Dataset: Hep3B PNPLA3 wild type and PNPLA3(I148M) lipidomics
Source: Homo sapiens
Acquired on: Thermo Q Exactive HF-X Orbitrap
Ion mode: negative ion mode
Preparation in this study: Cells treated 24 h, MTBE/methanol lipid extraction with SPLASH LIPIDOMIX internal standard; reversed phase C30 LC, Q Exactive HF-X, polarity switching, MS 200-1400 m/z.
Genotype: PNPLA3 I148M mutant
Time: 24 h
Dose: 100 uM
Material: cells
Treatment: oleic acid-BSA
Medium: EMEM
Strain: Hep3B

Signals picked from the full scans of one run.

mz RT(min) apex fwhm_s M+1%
255.8218 0.80 1.0e7 4 -
259.8157 0.80 4.2e6 4 -
297.8687 0.80 1.6e6 4 -
299.8657 0.80 1.6e6 4 -
219.8449 0.80 1.3e6 4 -
258.8186 0.80 8.5e5 4 -
256.8216 0.80 8.2e5 4 -
265.8504 0.80 7.2e5 5 -
263.8522 0.80 4.9e5 4 -
215.8679 0.80 4.8e5 5 -
267.8475 0.80 4.0e5 5 -
207.8361 0.81 7.0e6 4 -
205.8391 0.81 6.9e6 4 -
209.8332 0.81 2.3e6 4 -
203.8437 0.81 4.2e5 4 -
219.8912 0.83 2.3e6 4 -
221.8882 0.83 2.3e6 4 -
223.8853 0.83 7.4e5 4 -
203.7984 0.83 6.7e5 4 -
238.9312 0.86 6.8e5 4 -
248.9601 0.87 1.8e6 5 -
316.9475 0.87 8.2e5 5 -
328.9792 0.87 7.1e5 5 14
244.9078 0.89 4.4e5 9 10
429.0798 0.94 6.9e5 5 28
265.1478 1.14 1.8e6 5 14
293.1757 1.16 3.6e5 9 16
242.0819 1.22 4.6e5 8 18
309.1740 1.27 6.2e5 7 13
265.1478 1.32 1.5e6 6 14
309.1739 1.51 7.0e5 7 15
325.1840 1.51 3.7e5 14 23
353.2002 1.64 4.9e5 6 19
293.1791 1.78 5.7e5 6 14
500.2781 1.91 4.1e5 7 30
509.2881 2.24 7.0e5 8 29
540.3304 2.58 7.8e6 10 28
480.3094 2.58 8.9e5 10 25
452.2779 2.61 1.5e6 6 24
573.3898 2.70 1.2e7 10 30
